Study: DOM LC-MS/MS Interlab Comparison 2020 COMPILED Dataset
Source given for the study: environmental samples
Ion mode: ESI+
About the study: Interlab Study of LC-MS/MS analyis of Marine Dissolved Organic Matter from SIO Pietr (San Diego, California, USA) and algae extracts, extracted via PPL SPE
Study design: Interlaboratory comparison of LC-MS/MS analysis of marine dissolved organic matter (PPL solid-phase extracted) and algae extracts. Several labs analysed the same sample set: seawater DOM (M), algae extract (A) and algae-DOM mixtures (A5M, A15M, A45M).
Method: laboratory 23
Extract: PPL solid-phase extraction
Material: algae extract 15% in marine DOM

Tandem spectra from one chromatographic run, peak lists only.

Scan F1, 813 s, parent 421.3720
| m/z | rel. int. |
|---|---|
| 185.0819 | 99 |
| 215.1807 | 23 |
| 217.1965 | 9 |
| 233.1914 | 32 |
| 257.1763 | 12 |
| 259.1556 | 31 |
| 265.2178 | 100 |
| 311.2236 | 56 |
| 341.2683 | 24 |
| 346.2608 | 14 |
| 359.2213 | 13 |
| 361.2007 | 17 |
| 361.2243 | 16 |
| 363.2527 | 10 |
| 403.2501 | 10 |
| 419.2063 | 10 |
| 419.2427 | 30 |
| 419.2790 | 28 |

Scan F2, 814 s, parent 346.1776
| m/z | rel. int. |
|---|---|
| 185.0820 | 38 |
| 189.1133 | 5 |
| 265.1814 | 29 |
| 266.1848 | 6 |
| 277.2180 | 5 |
| 283.1920 | 100 |
| 284.1954 | 15 |
| 295.2285 | 8 |
| 297.2078 | 37 |
| 298.2112 | 7 |

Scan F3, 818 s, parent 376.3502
| m/z | rel. int. |
|---|---|
| 157.0869 | 12 |
| 171.1026 | 30 |
| 175.0976 | 12 |
| 185.1183 | 21 |
| 189.1133 | 95 |
| 203.1290 | 100 |
| 217.1447 | 31 |
| 243.1605 | 22 |
| 293.2129 | 16 |
| 307.2286 | 21 |
| 311.2235 | 14 |
| 325.2393 | 19 |
| 327.2186 | 14 |
| 330.2118 | 13 |
| 335.1850 | 13 |
| 345.2292 | 60 |
| 359.2449 | 22 |
| 365.2321 | 51 |

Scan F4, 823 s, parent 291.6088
| m/z | rel. int. |
|---|---|
| 151.0974 | 100 |
| 154.1407 | 7 |
| 157.1199 | 8 |
| 173.1334 | 7 |
| 176.9695 | 7 |
| 181.1597 | 7 |
| 191.1442 | 9 |
| 213.1862 | 10 |
| 215.1807 | 10 |
| 219.1393 | 19 |
| 223.1706 | 8 |
| 247.2283 | 13 |
| 257.2127 | 6 |
| 260.1660 | 11 |
| 261.1499 | 7 |
| 261.1864 | 23 |
| 273.2592 | 8 |
| 289.1790 | 8 |

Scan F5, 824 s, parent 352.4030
| m/z | rel. int. |
|---|---|
| 177.1132 | 7 |
| 195.1239 | 25 |
| 229.2175 | 6 |
| 289.1815 | 10 |
| 313.2368 | 100 |
| 335.2811 | 49 |
| 336.2845 | 10 |
| 350.2402 | 6 |
| 350.2768 | 4 |

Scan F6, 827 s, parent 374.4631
| m/z | rel. int. |
|---|---|
| 187.1462 | 5 |
| 247.2072 | 6 |
| 249.2228 | 5 |
| 275.2022 | 10 |
| 279.2336 | 59 |
| 280.2369 | 11 |
| 293.2129 | 46 |
| 294.2162 | 9 |
| 307.2286 | 10 |
| 311.2235 | 7 |
| 323.2600 | 6 |
| 325.2393 | 100 |
| 326.2426 | 22 |
| 327.2186 | 5 |
| 357.2657 | 12 |
| 360.2767 | 21 |
| 361.2801 | 5 |
| 365.2321 | 15 |

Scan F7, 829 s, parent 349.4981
| m/z | rel. int. |
|---|---|
| 187.1463 | 21 |
| 203.1289 | 13 |
| 277.2179 | 28 |
| 280.2368 | 22 |
| 297.2079 | 29 |
| 298.2115 | 14 |
| 301.2180 | 17 |
| 319.2286 | 27 |
| 333.2447 | 17 |
| 347.1852 | 14 |
| 347.2212 | 100 |

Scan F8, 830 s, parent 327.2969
| m/z | rel. int. |
|---|---|
| 165.1284 | 9 |
| 169.1233 | 13 |
| 179.1441 | 45 |
| 185.1183 | 9 |
| 187.1340 | 11 |
| 203.1290 | 8 |
| 247.1707 | 10 |
| 249.2228 | 12 |
| 259.2072 | 13 |
| 263.2020 | 9 |
| 275.2021 | 14 |
| 277.2179 | 100 |
| 278.2212 | 21 |
| 279.2335 | 19 |
| 293.2129 | 11 |
| 295.2285 | 75 |
| 296.2318 | 14 |
| 309.2443 | 26 |

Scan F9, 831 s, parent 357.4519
| m/z | rel. int. |
|---|---|
| 179.1078 | 17 |
| 183.1391 | 16 |
| 229.1964 | 47 |
| 247.2071 | 47 |
| 249.2228 | 19 |
| 275.2022 | 47 |
| 277.2179 | 23 |
| 279.1971 | 32 |
| 279.2335 | 100 |
| 280.2369 | 24 |
| 293.2129 | 63 |
| 297.2078 | 59 |
| 307.2286 | 34 |
| 309.2442 | 40 |
| 311.2235 | 39 |
| 325.2393 | 23 |
| 349.2371 | 15 |
| 355.2474 | 16 |

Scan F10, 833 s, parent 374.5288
| m/z | rel. int. |
|---|---|
| 183.1391 | 8 |
| 187.1462 | 6 |
| 203.1290 | 7 |
| 229.1965 | 13 |
| 231.2121 | 6 |
| 247.2072 | 22 |
| 249.2228 | 13 |
| 275.2022 | 5 |
| 279.2336 | 100 |
| 280.2369 | 21 |
| 281.2492 | 12 |
| 293.2129 | 15 |
| 307.2286 | 10 |
| 325.2393 | 37 |
| 326.2427 | 8 |
| 339.2551 | 6 |
| 349.2371 | 10 |
| 357.2658 | 12 |

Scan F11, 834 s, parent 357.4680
| m/z | rel. int. |
|---|---|
| 183.1391 | 5 |
| 203.1290 | 6 |
| 229.1964 | 15 |
| 231.2121 | 8 |
| 247.2071 | 14 |
| 249.2228 | 7 |
| 261.1864 | 5 |
| 275.2022 | 6 |
| 279.1971 | 45 |
| 279.2335 | 50 |
| 281.2492 | 9 |
| 293.2130 | 7 |
| 297.2078 | 100 |
| 307.2285 | 7 |
| 309.2078 | 6 |
| 309.2443 | 7 |
| 311.2235 | 47 |
| 325.2393 | 37 |

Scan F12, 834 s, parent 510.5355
| m/z | rel. int. |
|---|---|
| 183.1391 | 5 |
| 229.1967 | 6 |
| 247.2071 | 10 |
| 249.2228 | 11 |
| 279.1972 | 30 |
| 279.2336 | 63 |
| 281.2492 | 8 |
| 297.2077 | 28 |
| 313.2756 | 100 |
| 314.2790 | 18 |
| 331.2862 | 81 |
| 332.2895 | 17 |
| 357.2056 | 7 |
| 359.2212 | 11 |
| 377.2316 | 5 |
| 475.3293 | 38 |
| 476.3324 | 13 |
| 491.3029 | 5 |
